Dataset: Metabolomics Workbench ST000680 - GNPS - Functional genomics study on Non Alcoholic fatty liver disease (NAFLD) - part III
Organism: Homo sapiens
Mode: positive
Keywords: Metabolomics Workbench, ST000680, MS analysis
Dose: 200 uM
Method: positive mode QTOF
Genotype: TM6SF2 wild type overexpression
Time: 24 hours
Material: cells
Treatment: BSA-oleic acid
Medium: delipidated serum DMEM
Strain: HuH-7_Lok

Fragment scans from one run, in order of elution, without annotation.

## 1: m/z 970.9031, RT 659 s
671.5934 100
953.8481 61
619.5637 38
683.5947 27
645.5778 26
643.5625 25
655.5623 24
657.5774 22
669.5788 22
591.5337 20
673.6069 20
615.5289 18
605.5457 17
659.5937 16
685.6075 16
617.5481 15
629.5501 13
935.8356 13

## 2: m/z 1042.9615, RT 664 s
1042.9630 100
102.1282 16
697.6061 1
102.0943 1

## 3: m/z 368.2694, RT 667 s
88.1138 100
89.1167 50
323.3164 8
90.1218 7
308.1892 4
219.2043 3
166.9883 3
322.2831 3
148.1156 3
242.1938 3
102.1275 2
145.1068 2
81.0703 2

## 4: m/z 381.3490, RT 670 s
102.1285 100
103.1314 42
381.3496 34
299.2702 7
229.1968 4
189.1609 4
311.2724 3
60.0844 3
121.1006 3
203.1799 3
271.2462 3
191.1790 2

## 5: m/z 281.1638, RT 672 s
151.0278 100
150.0262 86
149.0226 61
281.1633 24
207.0936 19
206.0880 11
205.0827 6
122.0308 5
121.0303 5
198.1622 3

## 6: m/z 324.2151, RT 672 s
324.2191 100
279.1562 67
149.0219 51
205.0838 39
223.1140 9
307.2521 8
289.1979 7
201.0511 6
247.1401 5
88.1210 4
127.0814 3
102.1314 3
218.0361 2

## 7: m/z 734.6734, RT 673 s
369.3487 100
734.6719 52
184.0720 35
383.3621 9
717.6359 4
383.3787 3
287.2694 3
301.2865 2
675.5979 2

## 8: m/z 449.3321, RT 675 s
449.3337 100
59.0626 45
231.9816 3
102.1231 2

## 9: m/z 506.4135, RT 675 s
116.1437 100
506.4096 26
88.1193 4
102.1288 3

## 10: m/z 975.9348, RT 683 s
676.6284 100
675.6252 49
702.6437 40
578.5201 29
577.5130 22
688.6276 22
564.5026 21
604.5336 18
690.6442 17
592.5355 17
701.6394 17
563.5003 14
716.6625 14
704.6605 13
591.5312 12
958.8784 12
603.5291 11
687.6222 10

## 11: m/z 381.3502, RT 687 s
102.1287 100
103.1324 47
381.3484 24
299.2704 5
60.0844 4
311.2760 3
229.2004 3
189.1635 2

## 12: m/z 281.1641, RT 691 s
151.0281 100
150.0258 84
149.0228 54
281.1639 22
207.0900 18
206.0884 10
122.0309 4
121.0285 3
205.0878 3
123.0350 3

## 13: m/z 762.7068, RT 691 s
369.3481 100
762.7062 65
184.0736 24
383.3673 22
745.6850 10
301.2863 5
215.1760 4
185.0766 3
259.2429 3
186.0714 3
577.5153 3
243.2108 3
287.2699 2
257.2225 2

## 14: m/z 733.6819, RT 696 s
733.6793 100
184.0726 14
369.3518 12
367.3337 10
445.3998 4
731.3429 2
185.0779 2
621.5616 1
593.5252 1
301.2858 1
365.3389 1
233.2241 1
511.4505 1
731.2099 1
592.5343 1
201.1595 1
147.1172 1
347.3348 1

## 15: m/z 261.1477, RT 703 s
98.9770 100
160.0040 67
261.1490 63
140.9997 39
140.0001 39
201.0759 37
242.9630 31
219.0917 29
160.0343 25
88.1130 19

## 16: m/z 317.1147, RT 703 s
317.1125 100
256.9572 18
282.2487 4
102.0899 3
300.2590 2
88.1130 1

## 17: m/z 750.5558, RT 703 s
369.3482 100
750.5498 77
367.3336 12
88.1130 6
733.6835 5
733.7068 3
161.1352 2

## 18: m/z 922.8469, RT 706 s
623.5720 100
922.8510 88
649.5887 39
369.3492 6
648.6312 3
905.8309 3
367.3366 3
651.6041 2
622.6151 2

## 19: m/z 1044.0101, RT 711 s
744.6906 100
743.6860 43
604.5333 30
718.6740 24
603.5306 23
716.6586 21
632.5660 19
1026.9502 16
630.5509 15
631.5622 13
715.6523 11
717.6696 11
629.5419 10
690.6389 8
658.5782 5
657.5740 4
689.6379 4
772.7217 4

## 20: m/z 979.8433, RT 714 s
979.8399 100
692.6575 13
706.6735 12
566.5187 9
565.5124 7
678.6414 6
691.6571 5
705.6682 4
594.5505 3
677.6348 3
593.5429 2
580.5350 2
697.5898 1
579.5301 1
976.6935 1
664.6224 1
720.6968 1
697.5614 1

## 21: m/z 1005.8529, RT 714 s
706.6700 100
718.6705 79
592.5352 58
591.5295 44
705.6700 37
717.6717 31
704.6594 22
732.6875 16
690.6368 11
678.6392 10
606.5482 9
703.6563 9
620.5576 8
619.5580 7
605.5471 7
594.5482 6
731.6879 6
689.6375 5

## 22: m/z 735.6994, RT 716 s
735.6964 100
369.3481 28
447.4178 5
184.0727 4
367.3558 3
623.5845 2
555.5155 2
287.2732 2
301.2950 1
259.2376 1
569.5222 1
527.4792 1
161.1289 1
349.3507 1
273.2638 1
175.1479 1
609.5574 1
529.4941 1

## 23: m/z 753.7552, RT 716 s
370.3541 100
369.3503 93
736.7012 4
161.1323 2
147.1165 2

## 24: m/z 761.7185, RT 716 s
761.7092 100
184.0726 58
369.3494 13
185.0762 9
367.3362 8
473.4365 5
287.2716 2
273.2596 2

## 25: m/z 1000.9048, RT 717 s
1000.8957 100
701.6195 36
623.5745 10
649.5914 9
673.5939 5
621.5596 2
677.6187 1
369.3494 1
365.3253 1
983.8972 1
675.5917 1
677.6454 1
675.6147 1

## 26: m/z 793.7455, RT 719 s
652.5330 100
522.4575 40
521.4609 31
550.4859 29
735.5672 23
548.4850 21
59.0643 20
494.4195 20
577.5295 19
735.5377 19
776.8419 17
734.4858 16
575.4843 15
549.4877 12
578.5289 12
493.4231 12
524.4754 11
520.4476 9

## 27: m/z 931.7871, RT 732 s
632.5658 100
604.5395 53
631.5597 42
603.5325 34
606.5450 14
914.8210 11
605.5441 10
630.5447 8
625.5155 6
649.5317 5

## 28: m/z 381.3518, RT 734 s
102.1281 100
381.3506 63
103.1311 45
299.2738 8
311.2737 4
60.0835 4
229.1920 3
191.1812 3
201.1592 3
203.1772 2
243.2041 2
245.2139 2
135.1165 2

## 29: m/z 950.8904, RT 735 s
649.5875 100
651.6002 73
623.5715 23
627.5336 9
677.6286 6
369.3505 6
651.5190 5
603.5408 4
933.8004 3
605.5305 3
367.3304 3
621.5561 3
604.5275 2
595.5406 2
933.7733 2

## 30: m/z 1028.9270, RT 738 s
1028.9310 100
649.5889 28
623.5704 20
701.6222 10
729.6615 5
621.5530 4
647.5759 4
673.5895 4
651.6015 3
1011.9017 2
369.3520 2
729.7007 1
367.3363 1
675.6143 1
968.7202 1
755.6642 1
677.6104 1
365.3238 1

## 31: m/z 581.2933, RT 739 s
302.1436 100
303.1443 56
301.1428 53
581.3009 34
520.9604 4

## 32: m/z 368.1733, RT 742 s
88.1125 100
89.1165 39
90.1200 6
323.3094 4
199.9671 2
102.1273 2

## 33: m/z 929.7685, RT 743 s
630.5480 100
604.5349 54
629.5475 43
603.5316 29
912.8088 23
606.5474 7
578.5186 6
605.5450 5
656.5644 5
602.5168 4
631.5615 4
577.5168 3
894.7971 3
628.5306 3
339.2886 2
632.5646 2

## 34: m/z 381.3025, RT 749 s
102.1283 100
103.1309 41
364.2882 3
60.0815 3
103.0872 2
